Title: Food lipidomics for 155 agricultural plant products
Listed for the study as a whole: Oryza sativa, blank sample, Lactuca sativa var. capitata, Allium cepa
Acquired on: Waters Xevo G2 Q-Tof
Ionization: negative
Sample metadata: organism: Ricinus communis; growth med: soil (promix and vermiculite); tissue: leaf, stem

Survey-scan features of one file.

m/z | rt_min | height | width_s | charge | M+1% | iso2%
699.506 | 9.21 | 4.3e2 | 2 | - | - | -
695.455 | 9.22 | 5.0e2 | 2 | - | - | -
124.051 | 9.22 | 2.0e2 | 1 | - | - | -
181.940 | 9.23 | 2.0e2 | 1 | - | - | -
142.884 | 9.23 | 5.3e2 | 1 | - | - | -
430.630 | 9.23 | 2.2e2 | 2 | - | - | -
159.974 | 9.23 | 2.0e2 | 5 | - | - | -
182.841 | 9.23 | 2.2e2 | 3 | - | - | -
695.472 | 9.24 | 6.2e2 | 2 | - | - | -
320.719 | 9.24 | 3.9e2 | 3 | - | - | -
324.710 | 9.24 | 3.0e2 | 2 | - | - | -
693.456 | 9.24 | 2.9e2 | 2 | - | - | -
257.818 | 9.24 | 2.2e2 | 5 | - | - | -
696.470 | 9.25 | 6.2e2 | 2 | - | - | -
148.054 | 9.25 | 3.2e2 | 2 | - | - | -
157.931 | 9.25 | 3.9e2 | 2 | - | - | -
672.483 | 9.25 | 3.1e2 | 2 | - | - | -
139.008 | 9.25 | 2.9e2 | 2 | - | - | -
144.927 | 9.26 | 2.9e2 | 2 | - | - | -
121.040 | 9.26 | 1.9e2 | 2 | - | - | -
182.836 | 9.26 | 3.7e2 | 2 | - | - | -
693.443 | 9.26 | 2.1e2 | 2 | - | - | -
320.715 | 9.27 | 5.1e2 | 1 | - | - | -
669.461 | 9.27 | 4.7e2 | 4 | - | - | -
221.846 | 9.27 | 5.3e2 | 2 | - | - | -
938.542 | 9.27 | 4.3e2 | 2 | - | - | -
187.943 | 9.27 | 3.2e2 | 2 | - | - | -
199.803 | 9.27 | 2.6e2 | 3 | - | - | -
124.053 | 9.28 | 4.0e2 | 2 | - | - | -
146.963 | 9.28 | 3.4e2 | 3 | - | - | -
975.806 | 9.29 | 6.8e2 | 3 | - | - | -
219.844 | 9.29 | 4.6e2 | 2 | - | - | -
300.205 | 9.29 | 2.5e2 | 3 | - | - | -
109.039 | 9.29 | 7.9e2 | 3 | - | - | -
159.974 | 9.30 | 4.0e2 | 2 | - | - | -
485.286 | 9.30 | 3.0e2 | 2 | - | - | -
976.829 | 9.30 | 2.2e2 | 2 | - | - | -
221.841 | 9.30 | 3.0e2 | 2 | - | - | -
125.036 | 9.30 | 2.4e2 | 1 | - | - | -
937.528 | 9.30 | 2.2e2 | 3 | - | - | -
693.454 | 9.31 | 2.4e2 | 3 | - | - | -
144.883 | 9.31 | 5.0e2 | 4 | - | - | -
694.455 | 9.31 | 2.4e2 | 4 | - | - | -
697.479 | 9.31 | 5.0e2 | 2 | - | - | -
180.858 | 9.31 | 2.8e2 | 2 | - | - | -
148.054 | 9.32 | 2.7e2 | 3 | - | - | -
320.717 | 9.32 | 4.1e2 | 2 | - | - | -
699.506 | 9.32 | 2.7e2 | 2 | - | - | -
976.805 | 9.32 | 2.3e2 | 2 | - | - | -
324.713 | 9.33 | 3.7e2 | 3 | - | - | -
101.934 | 9.33 | 2.3e2 | 3 | - | - | -
160.894 | 9.33 | 2.0e2 | 1 | - | - | -
109.038 | 9.33 | 7.4e2 | 1 | - | - | -
674.487 | 9.33 | 2.8e2 | 2 | - | - | -
344.192 | 9.33 | 1.9e2 | 1 | - | - | -
160.980 | 9.34 | 2.2e2 | 2 | - | - | -
669.452 | 9.34 | 5.5e2 | 5 | - | - | -
696.468 | 9.34 | 4.0e2 | 2 | - | - | -
673.489 | 9.34 | 3.4e2 | 2 | - | - | -
671.462 | 9.35 | 6.5e2 | 2 | - | - | -
136.053 | 9.35 | 3.7e2 | 2 | - | - | -
142.040 | 9.35 | 3.0e2 | 3 | - | - | -
672.484 | 9.35 | 2.6e2 | 2 | - | - | -
195.813 | 9.36 | 6.0e2 | 3 | - | - | -
699.492 | 9.36 | 4.4e2 | 2 | - | - | -
150.068 | 9.36 | 2.1e2 | 3 | - | - | -
146.967 | 9.36 | 3.7e2 | 3 | - | - | -
134.900 | 9.36 | 2.2e2 | 2 | - | - | -
756.443 | 9.36 | 2.1e2 | 4 | - | - | -
101.931 | 9.36 | 6.5e2 | 1 | - | - | -
320.720 | 9.36 | 4.4e2 | 3 | - | - | -
697.480 | 9.36 | 3.8e2 | 2 | - | - | -
160.894 | 9.36 | 3.0e2 | 2 | - | - | -
670.451 | 9.36 | 2.5e2 | 2 | - | - | -
120.056 | 9.36 | 2.0e2 | 3 | - | - | -
221.843 | 9.37 | 4.1e2 | 3 | - | - | -
300.200 | 9.37 | 2.5e2 | 4 | - | - | -
189.863 | 9.37 | 2.2e2 | 2 | - | - | -
619.638 | 9.38 | 5.5e2 | 2 | - | - | -
146.965 | 9.38 | 3.2e2 | 7 | - | - | -
320.713 | 9.38 | 3.2e2 | 3 | - | - | -
673.477 | 9.38 | 3.1e2 | 2 | - | - | -
286.758 | 9.38 | 3.1e2 | 2 | - | - | -
121.041 | 9.39 | 2.5e2 | 3 | - | - | -
123.055 | 9.39 | 2.2e2 | 4 | - | - | -
107.022 | 9.39 | 1.9e2 | 2 | - | - | -
485.290 | 9.39 | 4.0e2 | 1 | - | - | -
102.934 | 9.39 | 2.7e2 | 5 | - | - | -
144.879 | 9.39 | 4.9e2 | 2 | - | - | -
693.443 | 9.39 | 2.0e2 | 2 | - | - | -
142.884 | 9.40 | 4.7e2 | 3 | - | - | -
148.056 | 9.40 | 3.7e2 | 3 | - | - | -
159.976 | 9.40 | 3.6e2 | 2 | - | - | -
695.466 | 9.40 | 5.9e2 | 9 | - | - | -
671.467 | 9.41 | 8.4e2 | 7 | - | - | -
123.057 | 9.41 | 3.9e2 | 2 | - | - | -
199.801 | 9.41 | 2.8e2 | 2 | - | - | -
320.726 | 9.42 | 4.0e2 | 2 | - | - | -
201.954 | 9.42 | 2.4e2 | 2 | - | - | -
219.844 | 9.42 | 6.2e2 | 3 | - | - | -
322.712 | 9.42 | 4.2e2 | 6 | - | - | -
696.468 | 9.42 | 3.1e2 | 1 | - | - | -
697.471 | 9.42 | 3.1e2 | 4 | - | - | -
300.204 | 9.43 | 2.7e2 | 5 | - | - | -
937.531 | 9.43 | 2.2e2 | 3 | - | - | -
673.481 | 9.44 | 2.6e2 | 2 | - | - | -
162.894 | 9.44 | 3.6e2 | 2 | - | - | -
324.714 | 9.44 | 2.5e2 | 4 | - | - | -
180.862 | 9.44 | 2.2e2 | 3 | - | - | -
144.882 | 9.45 | 8.9e2 | 3 | - | - | -
219.848 | 9.45 | 3.9e2 | 2 | - | - | -
694.456 | 9.45 | 3.6e2 | 3 | - | - | -
673.488 | 9.45 | 2.4e2 | 4 | - | - | -
195.812 | 9.46 | 6.8e2 | 5 | - | - | -
199.806 | 9.46 | 5.2e2 | 1 | - | - | -
320.716 | 9.46 | 6.3e2 | 2 | - | - | -
695.454 | 9.46 | 4.0e2 | 3 | - | - | -
187.942 | 9.46 | 3.9e2 | 4 | - | - | -
672.478 | 9.46 | 3.2e2 | 8 | - | - | -
693.465 | 9.46 | 2.5e2 | 4 | - | - | -
670.458 | 9.46 | 2.1e2 | 2 | - | - | -
219.845 | 9.47 | 5.2e2 | 4 | - | - | -
300.209 | 9.47 | 2.4e2 | 3 | - | - | -
225.038 | 9.47 | 2.4e2 | 2 | - | - | -
286.752 | 9.47 | 3.2e2 | 3 | - | - | -
756.444 | 9.48 | 2.1e2 | 1 | - | - | -
699.503 | 9.48 | 1.9e2 | 2 | - | - | -
732.445 | 9.48 | 2.6e2 | 1 | - | - | -
758.462 | 9.48 | 2.6e2 | 3 | - | - | -
318.724 | 9.49 | 2.6e2 | 4 | - | - | -
148.053 | 9.49 | 1.9e2 | 2 | - | - | -
123.057 | 9.49 | 2.5e2 | 2 | - | - | -
322.715 | 9.50 | 6.0e2 | 4 | - | - | -
255.823 | 9.50 | 2.4e2 | 2 | - | - | -
142.884 | 9.51 | 6.2e2 | 2 | - | - | -
139.005 | 9.51 | 3.0e2 | 3 | - | - | -
106.040 | 9.51 | 2.1e2 | 2 | - | - | -
197.808 | 9.51 | 7.0e2 | 11 | - | - | -
319.229 | 9.51 | 2.2e2 | 3 | - | - | -
669.446 | 9.51 | 5.8e2 | 2 | - | - | -
142.888 | 9.52 | 4.0e2 | 1 | - | - | -
693.457 | 9.52 | 3.5e2 | 2 | - | - | -
937.529 | 9.52 | 3.2e2 | 2 | - | - | -
162.836 | 9.52 | 2.0e2 | 2 | - | - | -
485.276 | 9.53 | 2.2e2 | 5 | - | - | -
144.884 | 9.53 | 6.3e2 | 4 | - | - | -
199.803 | 9.54 | 6.0e2 | 5 | - | - | -
697.483 | 9.54 | 5.3e2 | 2 | - | - | -
758.461 | 9.54 | 3.6e2 | 3 | - | - | -
221.840 | 9.54 | 3.6e2 | 4 | - | - | -
219.851 | 9.54 | 2.3e2 | 2 | - | - | -
937.549 | 9.54 | 5.1e2 | 1 | - | - | -
952.513 | 9.54 | 2.9e2 | 1 | - | - | -
159.978 | 9.54 | 4.6e2 | 1 | - | - | -
146.964 | 9.55 | 3.8e2 | 4 | - | - | -
101.935 | 9.55 | 2.5e2 | 3 | - | - | -
127.050 | 9.55 | 2.2e2 | 4 | - | - | -
695.468 | 9.55 | 6.2e2 | 4 | - | - | -
142.881 | 9.55 | 4.4e2 | 2 | - | - | -
187.941 | 9.55 | 4.2e2 | 3 | - | - | -
130.044 | 9.55 | 2.6e2 | 2 | - | - | -
672.458 | 9.56 | 2.6e2 | 2 | - | - | -
344.185 | 9.56 | 2.5e2 | 2 | - | - | -
697.468 | 9.57 | 3.6e2 | 2 | - | - | -
255.825 | 9.57 | 2.8e2 | 3 | - | - | -
231.932 | 9.57 | 2.3e2 | 3 | - | - | -
324.712 | 9.57 | 2.8e2 | 3 | - | - | -
699.483 | 9.57 | 2.6e2 | 2 | - | - | -
693.463 | 9.58 | 4.0e2 | 3 | 1 | 40 | 105
199.808 | 9.59 | 5.0e2 | 3 | - | - | -
225.045 | 9.59 | 2.7e2 | 2 | - | - | -
299.198 | 9.60 | 7.8e2 | 2 | - | - | -
671.472 | 9.60 | 6.3e2 | 5 | - | - | -
199.803 | 9.61 | 5.3e2 | 2 | - | - | -
124.048 | 9.61 | 3.6e2 | 2 | - | - | -
697.477 | 9.61 | 3.3e2 | 1 | - | - | -
136.050 | 9.61 | 2.6e2 | 2 | - | - | -
187.942 | 9.62 | 3.5e2 | 3 | - | - | -
669.437 | 9.62 | 3.0e2 | 4 | - | - | -
174.859 | 9.62 | 2.3e2 | 2 | - | - | -
106.040 | 9.62 | 5.0e2 | 2 | - | - | -
162.895 | 9.63 | 3.8e2 | 2 | - | - | -
139.006 | 9.63 | 2.4e2 | 4 | - | - | -
146.965 | 9.63 | 5.4e2 | 4 | - | - | -
219.843 | 9.64 | 4.2e2 | 2 | - | - | -
324.712 | 9.64 | 2.2e2 | 3 | - | - | -
695.477 | 9.65 | 6.7e2 | 2 | - | - | -
199.803 | 9.65 | 2.9e2 | 1 | - | - | -
144.882 | 9.66 | 6.2e2 | 3 | - | - | -
951.512 | 9.66 | 2.3e2 | 1 | - | - | -
693.465 | 9.66 | 3.0e2 | 2 | - | - | -
696.476 | 9.67 | 5.2e2 | 2 | - | - | -
219.847 | 9.67 | 4.9e2 | 9 | - | - | -
106.039 | 9.67 | 3.8e2 | 2 | - | - | -
164.841 | 9.67 | 2.2e2 | 2 | - | - | -
1004.851 | 9.67 | 2.1e2 | 3 | - | - | -
201.955 | 9.68 | 3.3e2 | 1 | - | - | -
195.816 | 9.68 | 5.1e2 | 3 | - | - | -
136.052 | 9.68 | 2.9e2 | 2 | - | - | -
937.537 | 9.68 | 2.8e2 | 2 | - | - | -
